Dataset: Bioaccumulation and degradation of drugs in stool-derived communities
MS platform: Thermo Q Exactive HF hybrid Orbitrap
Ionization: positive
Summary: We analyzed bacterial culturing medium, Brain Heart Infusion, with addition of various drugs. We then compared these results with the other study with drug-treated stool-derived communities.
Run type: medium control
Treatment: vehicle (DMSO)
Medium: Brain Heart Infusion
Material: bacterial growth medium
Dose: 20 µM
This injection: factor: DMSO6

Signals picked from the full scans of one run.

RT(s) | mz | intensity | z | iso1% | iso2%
101 | 175.002 | 1.1e6 | - | - | -
101 | 179.118 | 8.4e5 | - | - | -
101 | 377.101 | 5.0e5 | - | - | -
101 | 216.102 | 4.8e5 | - | - | -
101 | 189.113 | 4.5e5 | - | - | -
101 | 355.119 | 4.4e5 | - | - | -
101 | 119.016 | 4.2e5 | - | - | -
101 | 322.126 | 3.6e5 | - | - | -
101 | 211.090 | 3.3e5 | - | - | -
101 | 138.043 | 2.6e6 | - | - | -
101 | 113.035 | 2.0e6 | - | - | -
101 | 236.971 | 1.3e6 | - | - | -
101 | 295.066 | 1.1e6 | - | - | -
101 | 128.082 | 9.5e5 | - | - | -
101 | 245.077 | 9.5e5 | - | - | -
101 | 435.035 | 4.0e5 | - | - | -
101 | 261.087 | 4.0e5 | - | - | -
101 | 328.915 | 3.4e5 | - | - | -
101 | 277.133 | 3.3e5 | - | - | -
101 | 324.228 | 3.3e5 | - | - | -
102 | 102.103 | 3.1e6 | - | - | -
102 | 120.056 | 2.7e6 | - | - | -
102 | 182.104 | 1.4e6 | - | - | -
102 | 211.144 | 1.0e6 | - | - | -
102 | 225.160 | 1.0e6 | - | - | -
102 | 277.997 | 8.5e5 | - | - | -
102 | 170.092 | 8.3e5 | - | - | -
102 | 188.165 | 5.9e5 | - | - | -
102 | 346.187 | 5.2e5 | - | - | -
102 | 95.049 | 4.7e5 | - | - | -
102 | 301.155 | 4.6e5 | - | - | -
102 | 195.099 | 4.5e5 | - | - | -
102 | 207.113 | 3.9e5 | - | - | -
102 | 165.079 | 3.8e5 | - | - | -
102 | 192.102 | 3.5e5 | - | - | -
102 | 146.071 | 3.4e6 | - | - | -
102 | 278.114 | 2.8e6 | 1 | 16 | -
102 | 284.139 | 2.2e6 | - | - | -
102 | 118.123 | 2.0e6 | - | - | -
102 | 144.081 | 1.9e6 | - | - | -
102 | 254.123 | 1.9e6 | - | - | -
102 | 229.097 | 1.1e6 | - | - | -
102 | 486.177 | 8.3e5 | - | - | -
102 | 259.079 | 8.1e5 | - | - | -
102 | 282.155 | 6.6e5 | - | - | -
102 | 297.146 | 6.6e5 | - | - | -
102 | 185.128 | 6.4e5 | - | - | -
102 | 163.060 | 6.0e5 | - | - | -
102 | 186.149 | 5.2e5 | - | - | -
102 | 210.135 | 4.8e5 | - | - | -
102 | 213.134 | 4.8e5 | - | - | -
102 | 152.071 | 4.7e5 | - | - | -
102 | 566.093 | 4.6e5 | - | - | -
102 | 230.129 | 4.0e5 | - | - | -
102 | 233.092 | 3.4e5 | - | - | -
102 | 260.186 | 3.2e5 | - | - | -
103 | 98.512 | 2.8e6 | - | - | -
103 | 458.062 | 1.4e6 | - | - | -
103 | 158.027 | 1.2e6 | - | - | -
103 | 161.107 | 6.8e5 | - | - | -
103 | 302.114 | 6.3e5 | - | - | -
103 | 221.128 | 4.2e5 | - | - | -
103 | 327.008 | 3.3e5 | - | - | -
103 | 67.026 | 3.7e6 | - | - | -
103 | 107.071 | 1.2e6 | - | - | -
103 | 467.200 | 1.1e6 | - | - | -
103 | 245.128 | 7.8e5 | - | - | -
103 | 222.085 | 6.7e5 | - | - | -
103 | 67.276 | 5.5e5 | - | - | -
103 | 87.092 | 4.9e5 | - | - | -
103 | 89.507 | 4.8e5 | - | - | -
103 | 178.073 | 4.1e5 | - | - | -
103 | 198.113 | 3.5e5 | - | - | -
103 | 368.029 | 3.0e6 | 1 | 11 | 9
103 | 363.050 | 2.4e6 | - | - | -
103 | 589.120 | 1.6e6 | - | - | -
103 | 350.156 | 1.1e6 | - | - | -
103 | 136.076 | 1.1e6 | - | - | -
103 | 274.274 | 7.3e5 | - | - | -
103 | 144.113 | 7.3e5 | - | - | -
103 | 163.087 | 6.8e5 | - | - | -
103 | 269.338 | 6.5e5 | - | - | -
103 | 266.879 | 6.0e5 | - | - | -
103 | 145.061 | 4.9e5 | - | - | -
104 | 160.108 | 2.0e6 | - | - | -
104 | 141.001 | 9.3e5 | - | - | -
104 | 523.105 | 5.2e5 | - | - | -
104 | 128.107 | 3.1e6 | - | - | -
104 | 124.076 | 7.5e5 | - | - | -
104 | 309.229 | 4.5e5 | - | - | -
104 | 178.086 | 4.5e5 | - | - | -
104 | 83.061 | 4.4e6 | - | - | -
104 | 110.020 | 4.0e6 | - | - | -
104 | 90.055 | 2.6e6 | - | - | -
104 | 100.112 | 1.9e6 | - | - | -
104 | 113.726 | 1.7e6 | - | - | -
104 | 268.189 | 1.2e6 | - | - | -
104 | 201.087 | 1.2e6 | - | - | -
104 | 130.159 | 7.1e5 | - | - | -
104 | 70.066 | 5.6e5 | - | - | -
104 | 271.112 | 4.4e5 | - | - | -
105 | 116.144 | 2.6e6 | - | - | -
105 | 522.103 | 1.9e6 | - | - | -
105 | 113.724 | 1.1e6 | - | - | -
105 | 213.087 | 1.0e6 | - | - | -
105 | 313.162 | 9.3e5 | - | - | -
105 | 296.033 | 6.0e5 | - | - | -
105 | 67.277 | 5.3e5 | - | - | -
105 | 302.521 | 4.5e5 | - | - | -
105 | 230.144 | 3.3e6 | - | - | -
105 | 435.082 | 1.7e6 | - | - | -
105 | 195.161 | 8.1e5 | - | - | -
105 | 213.991 | 7.6e5 | - | - | -
105 | 635.161 | 6.7e5 | - | - | -
105 | 186.124 | 6.4e5 | - | - | -
106 | 215.093 | 4.1e6 | - | - | -
106 | 136.048 | 1.0e6 | - | - | -
106 | 440.109 | 8.7e5 | - | - | -
106 | 269.186 | 6.8e5 | - | - | -
106 | 193.064 | 3.8e5 | - | - | -
106 | 104.071 | 1.3e6 | - | - | -
106 | 127.087 | 1.1e6 | - | - | -
106 | 255.017 | 9.5e5 | - | - | -
106 | 120.066 | 8.0e5 | - | - | -
106 | 197.140 | 5.4e5 | - | - | -
107 | 89.042 | 3.1e6 | - | - | -
107 | 261.145 | 9.4e5 | - | - | -
107 | 102.092 | 3.3e6 | - | - | -
107 | 106.069 | 2.7e6 | - | - | -
108 | 292.129 | 9.0e5 | - | - | -
108 | 164.057 | 7.1e5 | - | - | -
108 | 313.143 | 5.9e5 | - | - | -
108 | 167.118 | 4.5e6 | 1 | 15 | -
108 | 104.405 | 4.1e6 | - | - | -
108 | 103.810 | 3.8e6 | 3 | 19 | -
108 | 97.969 | 7.9e5 | - | - | -
109 | 81.034 | 2.9e6 | - | - | -
109 | 104.407 | 2.5e6 | - | - | -
109 | 312.192 | 2.3e6 | - | - | -
109 | 181.988 | 8.8e5 | - | - | -
109 | 247.119 | 7.8e5 | - | - | -
109 | 188.128 | 4.1e6 | - | - | -
109 | 207.207 | 3.3e6 | - | - | -
109 | 328.916 | 1.0e6 | - | - | -
109 | 142.123 | 9.7e5 | - | - | -
110 | 60.081 | 2.0e6 | - | - | -
110 | 112.087 | 1.4e6 | - | - | -
110 | 85.076 | 2.2e6 | - | - | -
110 | 216.085 | 1.7e6 | - | - | -
110 | 289.012 | 6.7e5 | - | - | -
110 | 273.145 | 8.9e5 | - | - | -
110 | 171.149 | 7.8e5 | - | - | -
110 | 167.082 | 4.8e5 | - | - | -
111 | 72.081 | 4.5e6 | - | - | -
111 | 186.076 | 2.7e6 | - | - | -
111 | 214.119 | 2.3e6 | - | - | -
111 | 190.107 | 2.1e6 | - | - | -
111 | 251.175 | 1.8e6 | - | - | -
111 | 208.181 | 1.4e6 | - | - | -
111 | 156.102 | 9.2e5 | - | - | -
111 | 164.136 | 7.6e5 | - | - | -
111 | 130.086 | 6.3e5 | - | - | -
111 | 247.108 | 4.6e5 | - | - | -
111 | 235.144 | 4.0e5 | - | - | -
111 | 331.150 | 3.9e5 | - | - | -
111 | 164.082 | 3.9e5 | - | - | -
111 | 285.160 | 1.1e6 | - | - | -
111 | 175.119 | 6.4e5 | - | - | -
111 | 213.160 | 4.6e5 | - | - | -
112 | 180.102 | 1.5e6 | - | - | -
112 | 230.102 | 4.1e6 | - | - | -
112 | 90.055 | 3.0e6 | - | - | -
112 | 747.371 | 2.3e6 | 1 | 50 | -
112 | 158.093 | 1.8e6 | - | - | -
112 | 410.248 | 1.2e6 | - | - | -
112 | 113.964 | 1.1e6 | - | - | -
112 | 272.128 | 7.8e5 | - | - | -
112 | 390.176 | 7.8e5 | - | - | -
112 | 469.266 | 6.6e5 | - | - | -
112 | 170.092 | 5.6e5 | - | - | -
112 | 299.176 | 5.4e5 | - | - | -
112 | 128.082 | 5.4e5 | - | - | -
112 | 212.103 | 5.4e5 | - | - | -
112 | 212.092 | 5.2e5 | - | - | -
112 | 510.292 | 5.0e5 | - | - | -
112 | 98.072 | 4.9e5 | - | - | -
112 | 485.309 | 4.8e5 | - | - | -
112 | 289.155 | 4.3e5 | - | - | -
112 | 181.097 | 4.1e5 | - | - | -
112 | 609.361 | 3.9e5 | - | - | -
112 | 92.037 | 3.9e5 | - | - | -
112 | 249.160 | 3.6e5 | - | - | -
112 | 171.113 | 3.3e5 | - | - | -
112 | 769.353 | 3.2e5 | - | - | -
112 | 98.097 | 3.2e5 | - | - | -
112 | 153.102 | 4.5e6 | - | - | -
112 | 197.129 | 3.5e6 | 1 | 15 | -
112 | 88.076 | 2.5e6 | - | - | -
112 | 313.212 | 7.0e5 | - | - | -
112 | 487.277 | 6.7e5 | 1 | 24 | -
